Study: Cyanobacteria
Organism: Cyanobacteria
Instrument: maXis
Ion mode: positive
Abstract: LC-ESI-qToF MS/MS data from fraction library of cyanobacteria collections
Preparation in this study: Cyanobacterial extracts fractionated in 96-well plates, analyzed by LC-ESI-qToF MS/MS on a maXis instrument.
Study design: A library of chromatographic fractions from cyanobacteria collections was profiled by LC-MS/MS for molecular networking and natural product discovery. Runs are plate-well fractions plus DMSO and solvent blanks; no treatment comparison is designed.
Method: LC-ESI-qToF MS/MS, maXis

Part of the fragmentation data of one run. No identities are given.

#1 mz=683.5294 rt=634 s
153.051:99 226.950:176 267.149:95 314.163:121 347.061:99 348.300:97 394.306:135 421.333:127 474.382:141 514.418:123 516.387:113 517.263:97 556.403:107 556.444:131 597.448:410 598.454:101 637.473:135 665.509:206 666.510:107 680.469:143 681.485:166 683.522:999

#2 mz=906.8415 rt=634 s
226.953:393 362.928:307 493.235:180 520.249:316 521.248:313 533.254:327 534.254:377 535.264:193 550.280:270 592.265:306 593.273:482 594.275:365 595.284:490 626.273:248 627.288:409 628.276:275 634.866:216 871.523:200 872.547:191 902.547:999 903.556:872 904.556:252

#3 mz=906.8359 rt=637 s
226.952:340 362.932:142 520.246:360 521.249:171 534.257:187 549.282:147 567.270:163 569.382:118 592.266:190 593.271:442 594.279:648 595.288:271 627.283:550 628.283:198 759.462:141 815.504:120 870.528:215 871.526:282 885.547:120 902.552:972 903.551:999 904.560:225

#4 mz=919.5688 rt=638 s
226.951:179 441.293:97 515.244:93 533.214:103 537.230:102 539.240:999 540.242:248 540.300:108 541.223:128 542.233:220 555.235:167 556.226:119 570.250:117 583.233:91 591.259:108 592.262:94 615.259:193 676.286:137 759.456:163 891.489:163 892.501:155 919.556:146

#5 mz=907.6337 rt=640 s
226.950:217 494.564:156 521.264:131 534.265:119 535.258:174 542.389:130 561.245:120 567.247:136 573.390:119 594.275:281 595.276:218 596.290:168 626.274:164 627.279:262 628.289:218 702.856:261 871.529:180 872.541:115 903.548:999 904.561:253 905.579:275 907.625:166

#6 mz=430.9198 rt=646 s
131.915:59 156.998:84 158.965:182 159.962:62 162.020:77 184.887:128 189.136:84 226.951:999 227.961:51 252.872:62 269.146:64 294.938:88 320.865:126 388.265:57 412.347:75 428.285:65 428.335:92 428.368:74 429.326:77

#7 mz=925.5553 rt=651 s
226.950:278 380.107:107 388.867:103 430.921:137 441.299:145 446.727:114 509.378:145 538.227:135 539.238:273 540.238:128 552.211:114 553.212:156 571.226:999 572.234:269 573.237:118 593.272:107 615.418:120 892.529:109 921.574:122 922.006:336 922.991:143 923.530:202

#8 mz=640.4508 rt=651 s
103.056:111 133.069:185 169.995:114 220.936:119 240.245:127 264.934:122 279.240:130 288.932:117 336.937:130 362.936:122 364.941:148 370.958:117 405.260:135 467.381:125 472.896:143 502.434:122 538.132:146 540.646:117 570.381:212 636.508:132 637.474:249 640.443:999

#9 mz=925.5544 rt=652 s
146.118:116 151.075:116 226.954:373 304.160:118 388.842:154 441.294:126 467.533:128 540.244:144 553.210:225 555.228:136 571.230:999 572.232:489 576.450:110 615.215:199 628.228:126 647.239:118 891.509:112 906.507:112 922.022:559 922.084:112 923.015:355 923.528:183

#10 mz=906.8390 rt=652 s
158.966:175 226.953:320 227.958:155 362.936:130 441.294:159 442.300:181 494.569:167 498.907:245 565.245:559 566.246:177 567.237:130 594.271:300 609.240:124 624.254:504 625.260:675 626.266:202 627.274:357 634.878:186 870.517:145 902.556:220 903.563:999 904.560:765

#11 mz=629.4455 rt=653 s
226.947:60 231.161:69 243.172:74 261.190:58 311.143:67 311.315:67 328.288:69 331.187:66 362.926:65 369.236:62 405.253:73 422.875:72 430.906:63 481.205:65 516.516:70 561.453:999 561.571:72 562.456:273 598.307:59 627.290:58 627.505:89 629.446:294

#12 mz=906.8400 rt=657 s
131.153:119 226.953:486 362.929:376 430.915:168 441.299:259 494.567:219 565.235:179 566.250:153 575.254:146 595.277:122 624.247:296 625.263:559 626.262:124 627.280:206 634.855:236 739.542:126 770.853:201 808.981:122 902.543:190 903.554:999 903.677:155 904.568:827

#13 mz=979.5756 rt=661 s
149.010:113 153.128:105 227.057:245 430.665:111 431.115:127 441.505:699 442.508:273 559.731:123 561.703:249 562.523:130 562.727:111 563.718:113 641.547:471 642.546:228 643.553:199 662.613:129 700.579:296 701.593:999 702.599:243 703.603:232 899.998:105 977.120:134

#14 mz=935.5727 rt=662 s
227.057:242 460.440:211 461.448:220 492.482:508 493.489:205 515.479:287 519.484:269 520.492:999 521.497:440 547.526:277 548.535:273 606.568:435 607.577:306 635.585:231 675.635:200 690.634:385 692.644:200 693.652:355 707.646:742 708.648:285 886.980:203 901.971:210

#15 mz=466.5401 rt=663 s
227.065:785 252.960:821 261.272:999 267.295:963 275.293:642 315.092:696 344.689:642 346.851:714 403.001:660 408.966:678 463.498:625 463.532:731 466.546:767

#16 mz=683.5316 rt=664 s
109.079:132 146.181:141 264.248:130 337.403:137 341.369:172 475.569:999 476.134:141 476.563:337 502.614:151 515.625:448 533.676:125 556.720:179 557.680:455 558.584:144 558.691:144 597.742:212 598.744:148 613.769:155 665.831:577 666.845:238 680.803:240 681.832:200

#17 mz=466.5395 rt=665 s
149.097:760 159.035:782 200.132:890 227.056:999 266.087:869 332.967:782 333.360:804 340.188:977 368.882:825 399.413:934 413.104:977 448.679:695 460.701:999 462.930:977 464.486:869 464.740:673

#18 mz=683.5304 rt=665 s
227.062:108 263.253:117 468.561:109 474.561:104 475.566:999 476.576:214 516.657:304 556.670:111 556.714:140 557.682:326 558.687:231 597.732:261 637.791:103 665.832:833 666.843:354 667.841:132 668.845:152 679.876:105 680.738:111 680.783:134 680.867:341 681.835:445

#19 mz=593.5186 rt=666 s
158.978:239 181.170:244 194.184:239 210.226:216 224.167:244 227.209:207 239.226:203 299.808:212 308.376:216 363.412:207 457.041:239 457.864:262 491.567:248 492.659:272 513.185:235 519.684:852 576.770:253 590.748:327 591.651:207 591.684:226 591.764:999 591.782:557

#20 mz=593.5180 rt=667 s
133.171:315 185.218:235 193.109:251 207.195:240 250.041:294 250.264:251 270.257:320 278.342:294 305.287:278 307.374:256 321.023:294 361.403:288 389.039:572 403.059:262 447.361:262 457.062:411 519.684:678 520.696:385 589.793:262 590.762:256 590.801:860 591.774:999

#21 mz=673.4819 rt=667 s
138.095:295 197.205:262 211.157:368 234.258:236 235.243:887 263.281:230 275.293:454 291.296:233 315.345:701 343.387:265 344.398:416 435.518:239 503.608:280 543.664:595 544.666:342 575.702:775 576.706:259 625.824:271 629.850:292 659.823:345 670.289:360 671.843:999

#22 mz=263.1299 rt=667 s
54.023:132 145.150:151 149.863:139 159.956:170 189.197:219 243.253:136 252.984:154 261.256:999

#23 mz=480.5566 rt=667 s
98.926:59 175.832:48 399.171:64 427.747:71 430.857:57 439.509:49 441.510:999 442.511:350 443.494:44 477.540:38 478.550:64

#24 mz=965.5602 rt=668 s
227.064:87 241.276:60 295.074:120 297.325:59 568.551:73 605.361:71 607.548:91 608.544:132 623.598:80 627.524:587 628.537:125 629.544:111 642.883:72 686.566:318 687.578:999 688.581:435 689.588:215 690.585:74 693.199:72 831.198:63 961.936:85 963.131:83

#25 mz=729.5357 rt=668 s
135.131:335 157.141:300 209.186:323 227.062:682 263.292:347 279.327:747 280.342:341 295.078:317 431.118:435 473.547:999 517.612:441 547.672:329 558.661:482 560.687:394 573.672:405 641.763:382 685.765:400 687.751:312 725.879:882 727.114:312 727.895:564 728.032:353

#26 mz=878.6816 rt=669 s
266.315:147 279.328:287 466.766:174 501.559:214 573.693:276 574.706:224 587.709:247 601.703:177 610.718:175 615.729:162 627.715:197 627.727:320 645.750:150 687.818:156 757.894:999 758.900:239 795.938:152 797.943:399 813.982:147 837.992:922 838.992:222 866.011:197

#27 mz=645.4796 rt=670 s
138.097:163 195.225:197 207.199:144 225.119:144 233.229:257 235.243:999 236.250:261 263.288:179 319.379:484 321.392:358 335.390:151 370.973:149 426.455:158 441.504:154 559.653:181 602.796:160 627.760:399 628.762:154 642.803:158 643.761:197 643.837:325 643.888:176

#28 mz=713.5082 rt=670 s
271.305:294 277.078:305 297.284:294 334.375:299 351.119:311 449.532:327 475.528:294 541.688:649 542.679:288 542.711:412 543.658:344 585.689:627 616.555:294 620.298:299 623.770:452 624.769:395 627.756:999 628.762:446 663.822:446 709.872:604 710.878:728 711.891:384

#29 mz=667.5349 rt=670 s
159.042:555 161.810:318 184.974:300 227.059:512 233.226:318 235.238:287 256.109:306 257.314:300 275.291:693 284.998:325 315.341:861 343.394:562 344.404:343 377.377:293 443.093:325 472.126:293 535.687:462 543.658:424 544.661:418 545.637:300 625.810:400 665.832:999

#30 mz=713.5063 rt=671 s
93.127:189 187.149:205 218.154:278 227.064:201 240.213:218 283.272:181 285.693:181 292.354:201 301.338:222 541.682:181 557.090:218 625.789:189 627.757:999 628.763:282 640.189:205 645.777:218 663.796:266 664.786:205 709.878:588 710.878:629 711.854:314 711.895:512

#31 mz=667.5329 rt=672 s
159.040:161 227.060:355 234.197:164 235.242:197 238.255:176 269.178:155 303.336:158 315.341:237 343.383:197 345.397:273 389.418:167 431.113:443 503.656:167 509.818:191 535.700:207 543.654:365 625.807:480 651.782:158 654.845:149 664.808:264 665.756:219 665.830:999

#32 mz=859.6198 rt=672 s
140.103:65 159.039:109 220.108:63 227.063:114 295.085:185 330.267:62 337.411:62 349.155:65 349.378:87 439.707:153 441.509:999 442.515:240 503.545:65 509.391:68 573.690:81 587.745:80 615.717:96 727.070:86 731.881:65 819.649:72 830.000:63 858.026:165

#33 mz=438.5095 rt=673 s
146.190:714 166.215:999 173.860:777 219.229:730 223.211:666 234.102:777 240.954:761 244.807:730 327.036:650 360.374:745 369.345:666 371.340:793 377.822:872 388.111:888 388.331:777 390.881:682 396.347:698 408.315:904 414.737:714 425.731:698 435.095:872 436.265:666

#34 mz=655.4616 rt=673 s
91.027:41 146.188:32 235.244:37 236.246:33 241.291:37 245.306:34 283.312:36 359.349:43 369.444:36 370.421:33 379.340:47 392.485:33 525.079:33 571.713:36 585.732:35 587.748:999 588.752:271 589.758:101 624.758:36 652.846:42 653.749:37 653.828:103

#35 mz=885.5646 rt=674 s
279.258:75 431.382:46 533.381:411 534.382:180 560.391:54 561.387:62 573.563:62 592.410:312 593.418:999 594.424:312 595.419:163 645.594:59 757.707:105 758.720:69 759.709:58 797.745:50 837.785:55 838.783:46 867.752:197 868.744:169 869.760:80 883.834:351

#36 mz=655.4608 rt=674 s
166.132:33 175.149:36 184.935:36 235.190:57 236.201:35 237.206:33 247.193:40 257.169:39 267.183:34 283.221:34 317.274:36 359.317:38 520.702:36 558.686:36 585.447:43 587.603:999 588.608:523 589.606:115 590.611:37 591.672:35 653.650:45 653.746:53

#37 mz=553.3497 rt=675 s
441.325:153 442.323:46 497.399:999 497.494:36 498.401:299 499.398:47 550.611:34 551.596:43 551.770:44

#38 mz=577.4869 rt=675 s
251.105:199 279.265:247 307.185:398 321.329:199 322.324:194 327.347:262 363.264:359 405.331:238 425.966:213 463.492:199 475.404:315 493.662:209 508.572:252 520.473:335 521.486:378 572.714:218 574.594:388 575.037:213 575.295:204 575.466:209 575.575:383 575.635:999

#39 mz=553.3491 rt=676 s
93.068:43 226.249:43 235.201:72 346.816:47 348.742:43 385.154:44 395.286:48 396.681:46 432.999:53 441.213:63 441.301:114 442.220:46 494.079:51 497.280:999 497.408:64 498.281:406 499.291:116 509.564:48 549.477:47 550.455:47 551.459:98 551.631:68

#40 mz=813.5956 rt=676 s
156.136:277 158.965:316 184.885:264 205.147:277 226.955:529 249.152:290 263.160:419 279.135:264 279.197:335 334.174:277 362.930:355 547.385:271 557.383:999 558.390:619 569.314:303 573.412:497 574.405:445 655.488:271 744.856:290 766.617:277 806.391:322 811.564:355

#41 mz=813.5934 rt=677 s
97.101:83 157.125:82 158.965:78 211.058:78 249.159:78 263.166:108 282.109:78 351.241:87 378.283:80 411.270:80 557.378:295 558.387:94 561.401:113 573.417:146 574.350:78 574.438:129 769.576:94 809.561:104 809.596:94 809.757:80 811.505:89 813.584:999

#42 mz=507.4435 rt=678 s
258.303:234 264.258:203 293.140:265 301.169:411 309.183:255 361.998:193 370.814:224 372.164:286 374.884:187 401.472:229 405.370:193 441.305:458 466.432:187 480.939:187 504.298:213 504.426:359 504.510:338 505.295:239 505.335:307 505.464:213 505.685:198 507.439:999

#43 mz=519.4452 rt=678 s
182.893:261 213.887:197 253.070:182 270.319:217 278.128:241 282.320:192 328.844:221 330.853:261 403.185:182 405.402:290 416.262:192 441.305:207 441.757:221 444.791:207 452.862:261 456.393:261 467.520:207 475.411:182 480.555:202 516.701:212 517.368:394 519.438:999

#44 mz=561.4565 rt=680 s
158.963:33 226.954:70 285.237:34 294.327:22 294.944:49 295.233:22 330.844:30 337.183:23 417.310:22 430.918:97 523.378:30 532.442:25 551.518:30 557.443:27 557.514:24 558.549:51 559.383:120 559.425:64 559.439:59 559.477:105 559.562:60 561.448:999

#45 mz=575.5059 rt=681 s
153.055:91 158.965:110 183.095:80 226.956:82 262.178:102 291.184:89 298.230:76 307.112:76 321.229:131 355.287:121 371.161:99 441.295:82 492.551:114 507.154:85 507.450:78 512.890:89 518.549:78 523.697:121 555.316:95 573.395:205 573.455:222 575.499:999

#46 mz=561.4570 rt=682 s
158.961:42 171.111:31 226.953:79 294.973:26 328.860:37 347.966:26 430.910:26 455.429:33 514.099:28 519.406:27 520.463:25 525.477:26 526.411:28 558.464:39 558.563:51 559.120:42 559.321:33 559.387:181 559.472:178 559.512:77 559.589:37 561.452:999

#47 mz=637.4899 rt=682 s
158.966:99 221.141:74 226.951:268 238.850:85 313.277:79 315.957:89 362.927:199 409.158:76 421.333:145 430.910:157 498.891:140 504.397:77 505.385:438 506.377:153 533.421:88 569.374:103 632.472:77 633.494:83 634.449:99 634.519:83 635.522:999 637.483:575

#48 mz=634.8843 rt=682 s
158.965:517 225.116:213 226.953:999 263.117:218 294.867:239 321.272:201 354.374:205 362.927:845 391.253:230 430.916:995 498.897:230 499.723:222 505.388:952 505.600:218 506.392:794 519.406:265 534.419:235 569.383:431 570.370:290 603.719:265 619.528:260 631.451:286

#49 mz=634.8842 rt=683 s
158.965:999 159.118:154 207.103:191 211.055:165 219.091:191 221.117:173 226.952:716 233.114:180 252.868:187 313.274:191 362.927:922 374.160:158 389.306:162 451.309:158 482.302:173 505.386:551 506.385:345 542.190:173 563.453:173 569.382:349 622.385:162 632.505:242

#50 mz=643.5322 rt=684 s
149.091:144 225.077:159 235.131:999 247.130:101 261.231:91 304.270:83 319.226:131 320.234:99 336.268:83 475.411:138 518.389:120 519.363:183 557.417:112 558.432:120 559.397:228 598.404:93 599.429:184 601.501:155 627.451:159 640.602:88 640.928:130 641.513:207

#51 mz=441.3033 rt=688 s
229.251:89 305.210:126 315.311:103 329.399:106 371.327:118 373.235:96 373.327:89 375.133:103 397.339:106 399.445:116 436.263:98 438.057:98 438.717:999 439.481:103 439.539:103 439.717:426

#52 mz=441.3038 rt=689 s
108.147:147 141.049:153 175.125:114 247.253:150 290.017:132 315.308:153 331.150:117 338.952:147 341.357:138 343.358:111 371.354:213 372.363:105 417.967:153 438.715:999 438.978:147 439.492:114 439.720:882

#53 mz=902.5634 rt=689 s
159.039:77 227.061:215 349.356:87 492.490:74 519.491:166 520.495:240 521.501:97 533.510:329 534.513:148 548.542:103 592.554:297 593.560:999 594.565:472 595.569:78 623.588:109 635.184:92 744.783:81 799.918:138 800.917:83 869.942:220 899.024:78 900.970:129

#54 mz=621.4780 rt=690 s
145.169:370 155.101:355 163.030:377 195.195:333 211.160:452 223.231:348 251.238:370 263.253:355 295.344:400 394.455:636 407.469:466 426.459:392 449.546:348 507.595:622 519.608:977 520.622:370 547.662:533 550.755:355 617.814:585 618.789:540 619.730:659 619.790:999

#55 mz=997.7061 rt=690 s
165.206:139 186.026:168 194.159:152 227.058:999 335.383:219 347.424:139 366.081:146 377.339:139 431.116:403 441.521:174 492.570:171 577.751:305 585.729:187 620.516:146 640.557:149 646.795:146 659.807:146 685.792:279 686.793:212 757.690:155 892.064:168 914.243:146

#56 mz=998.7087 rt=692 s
128.020:340 131.828:362 162.180:340 217.030:333 227.059:999 233.011:355 252.990:398 295.084:463 335.382:557 363.095:919 385.465:434 431.128:521 523.858:333 579.496:333 585.722:999 606.532:340 685.794:500 686.798:572 694.762:485 797.184:376 996.191:441 997.140:391

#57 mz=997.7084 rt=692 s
91.023:272 227.060:999 271.187:278 335.384:307 363.095:485 371.364:284 431.031:313 483.532:367 487.480:343 490.552:278 557.579:278 577.756:278 579.775:449 579.840:278 685.801:970 686.795:373 687.810:396 828.955:278 929.083:296 951.768:349 994.157:378 996.183:331

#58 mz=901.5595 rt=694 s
227.060:487 349.359:166 461.460:218 462.460:194 493.490:143 499.144:179 520.495:444 533.509:305 534.511:201 548.530:190 575.539:171 592.558:372 593.559:999 594.567:324 595.567:226 623.572:143 624.565:166 626.591:152 635.182:199 799.906:205 800.915:158 869.936:263

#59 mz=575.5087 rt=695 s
149.169:307 279.326:321 280.329:489 290.360:280 335.352:280 371.350:300 378.427:280 441.180:328 441.509:552 452.212:293 452.674:300 489.416:307 508.354:287 527.622:287 532.136:307 533.683:307 535.165:273 537.567:273 553.839:433 572.751:433 573.682:447 573.726:999

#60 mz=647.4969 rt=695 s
155.104:251 194.224:244 235.241:999 319.379:233 320.381:264 337.364:227 407.476:803 463.560:395 507.612:292 518.654:230 519.613:268 531.635:230 559.663:597 560.672:515 561.679:257 577.796:247 629.775:264 629.786:460 630.783:467 644.840:330 645.788:718 645.862:374

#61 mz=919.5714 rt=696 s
461.445:173 462.463:155 518.480:182 519.488:193 521.491:150 539.494:218 546.517:177 557.697:196 575.539:159 593.565:999 594.563:451 606.573:187 622.584:332 640.565:166 652.616:196 691.646:749 692.647:216 901.978:207 902.986:189 917.098:248 917.990:177 918.065:312

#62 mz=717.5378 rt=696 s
150.146:277 159.044:267 227.058:263 279.327:703 431.123:286 461.542:999 462.553:647 511.600:450 519.606:253 573.685:708 574.688:305 574.742:258 598.084:253 627.781:291 647.793:614 669.802:248 686.772:258 713.837:333 713.862:267 714.287:277 714.870:380 715.856:319

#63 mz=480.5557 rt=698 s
85.049:441 166.175:526 227.060:731 285.280:397 344.311:387 413.460:397 441.508:999 442.508:397 454.336:548 465.746:473 477.506:548 478.508:376 478.577:387 478.725:408
